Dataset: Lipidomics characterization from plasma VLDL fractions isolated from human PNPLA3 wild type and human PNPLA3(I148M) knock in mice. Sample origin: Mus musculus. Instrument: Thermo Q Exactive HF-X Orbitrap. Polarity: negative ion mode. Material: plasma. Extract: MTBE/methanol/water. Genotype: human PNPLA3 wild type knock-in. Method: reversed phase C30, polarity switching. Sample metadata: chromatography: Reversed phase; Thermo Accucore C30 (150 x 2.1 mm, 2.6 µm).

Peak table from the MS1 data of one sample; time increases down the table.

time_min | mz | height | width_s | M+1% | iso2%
14.08 | 301.5246 | 6.0e4 | 9 | - | -
14.09 | 472.9359 | 8.2e4 | 36 | - | -
14.09 | 814.6019 | 7.4e4 | 9 | - | -
14.09 | 346.9972 | 6.4e4 | 11 | - | -
14.11 | 224.9481 | 1.4e5 | 8 | - | -
14.11 | 414.1246 | 7.6e4 | 10 | - | -
14.11 | 514.9220 | 5.9e4 | 12 | - | -
14.12 | 709.6479 | 8.8e4 | 17 | - | -
14.12 | 456.8978 | 7.0e4 | 16 | - | -
14.12 | 231.0485 | 6.1e4 | 23 | - | -
14.12 | 562.8750 | 5.0e4 | 15 | - | -
14.15 | 455.1519 | 9.4e4 | 30 | - | -
14.15 | 247.7947 | 7.8e4 | 22 | - | -
14.15 | 413.0907 | 5.8e4 | 17 | - | -
14.17 | 362.9416 | 7.9e4 | 26 | - | -
14.17 | 290.1196 | 7.8e4 | 8 | - | -
14.18 | 249.0099 | 1.6e5 | 12 | - | -
14.18 | 756.9453 | 8.0e4 | 28 | - | -
14.18 | 471.9435 | 6.3e4 | 7 | - | -
14.20 | 232.9320 | 7.5e4 | 20 | - | -
14.21 | 237.0758 | 8.8e4 | 49 | - | -
14.21 | 719.5873 | 7.1e4 | 21 | - | -
14.21 | 602.8531 | 6.1e4 | 5 | - | -
14.21 | 659.4665 | 5.1e4 | 7 | - | -
14.22 | 245.9891 | 9.9e4 | 60 | - | -
14.22 | 393.9434 | 6.1e4 | 7 | - | -
14.24 | 224.9455 | 1.5e5 | 50 | - | -
14.24 | 249.9639 | 1.4e5 | 11 | - | -
14.24 | 396.8914 | 7.6e4 | 10 | - | -
14.27 | 840.9457 | 8.0e4 | 20 | - | -
14.27 | 290.1197 | 6.9e4 | 4 | - | -
14.28 | 248.9323 | 1.2e5 | 6 | - | -
14.28 | 709.6474 | 6.9e4 | 17 | - | -
14.28 | 467.9484 | 6.8e4 | 20 | - | -
14.28 | 770.9615 | 6.0e4 | 15 | - | -
14.30 | 250.1603 | 9.8e4 | 44 | - | -
14.30 | 652.8293 | 8.1e4 | 73 | - | -
14.30 | 762.6028 | 6.7e4 | 8 | - | -
14.31 | 248.9375 | 1.9e5 | 17 | - | -
14.31 | 562.8749 | 8.3e4 | 6 | - | -
14.31 | 642.8081 | 5.5e4 | 6 | - | -
14.33 | 249.1203 | 9.6e4 | 31 | - | -
14.33 | 285.9095 | 8.1e4 | 27 | - | -
14.33 | 249.9638 | 8.0e4 | 5 | - | -
14.33 | 576.8828 | 5.1e4 | 7 | - | -
14.34 | 304.9145 | 9.7e4 | 49 | - | -
14.34 | 249.1181 | 9.6e4 | 40 | - | -
14.34 | 500.9067 | 8.2e4 | 13 | - | -
14.34 | 346.9974 | 6.9e4 | 16 | - | -
14.36 | 228.9055 | 9.7e4 | 15 | - | -
14.39 | 216.1177 | 5.9e4 | 11 | - | -
14.40 | 329.1589 | 1.0e5 | 13 | - | -
14.40 | 301.5257 | 6.7e4 | 13 | - | -
14.40 | 486.9519 | 5.2e4 | 11 | - | -
14.42 | 550.9453 | 8.4e4 | 64 | - | -
14.42 | 372.1274 | 7.6e4 | 15 | - | -
14.42 | 414.1248 | 7.5e4 | 15 | - | -
14.42 | 247.7948 | 7.5e4 | 6 | - | -
14.43 | 534.9321 | 7.9e4 | 19 | - | -
14.46 | 238.0079 | 1.0e5 | 59 | - | -
14.46 | 658.8201 | 7.9e4 | 16 | - | -
14.46 | 509.4950 | 6.1e4 | 7 | - | -
14.46 | 209.1542 | 5.7e4 | 14 | - | -
14.48 | 1030.8777 | 1.4e5 | 9 | - | -
14.48 | 554.8742 | 1.1e5 | 10 | - | -
14.48 | 482.9578 | 1.0e5 | 23 | - | -
14.48 | 770.9626 | 8.5e4 | 7 | - | -
14.48 | 814.6026 | 7.9e4 | 42 | - | -
14.48 | 413.0907 | 7.0e4 | 13 | - | -
14.49 | 518.9160 | 1.8e5 | 47 | - | -
14.49 | 1044.8580 | 1.7e5 | 10 | - | -
14.49 | 290.1195 | 7.8e4 | 12 | - | -
14.49 | 262.9895 | 7.1e4 | 5 | - | -
14.49 | 411.3852 | 7.0e4 | 31 | - | -
14.49 | 313.0466 | 6.9e4 | 6 | - | -
14.49 | 472.9361 | 6.7e4 | 10 | - | -
14.51 | 484.9551 | 8.7e4 | 26 | - | -
14.51 | 690.9559 | 8.7e4 | 25 | - | -
14.51 | 1110.8796 | 7.6e4 | 7 | - | -
14.51 | 471.9433 | 6.7e4 | 11 | - | -
14.51 | 278.1109 | 6.5e4 | 11 | - | -
14.51 | 731.6235 | 5.7e4 | 21 | - | -
14.51 | 470.9130 | 5.5e4 | 10 | - | -
14.52 | 507.2080 | 1.2e5 | 12 | - | -
14.52 | 249.2142 | 1.1e5 | 24 | - | -
14.52 | 342.0534 | 1.0e5 | 9 | - | -
14.52 | 248.7298 | 9.9e4 | 22 | - | -
14.52 | 369.1031 | 9.1e4 | 64 | - | -
14.54 | 1045.8616 | 1.1e5 | 7 | - | -
14.54 | 357.1530 | 8.1e4 | 8 | - | -
14.54 | 212.9648 | 7.4e4 | 19 | - | -
14.54 | 301.1149 | 6.0e4 | 5 | - | -
14.55 | 396.8920 | 9.5e4 | 10 | - | -
14.55 | 540.8580 | 9.4e4 | 21 | - | -
14.55 | 242.1766 | 9.3e4 | 40 | - | -
14.55 | 209.9266 | 5.9e4 | 5 | - | -
14.57 | 552.9428 | 1.0e5 | 20 | - | -
14.57 | 1075.8889 | 9.4e4 | 5 | 52 | -
14.57 | 443.1514 | 9.2e4 | 12 | - | -
14.57 | 582.9092 | 8.9e4 | 17 | - | -
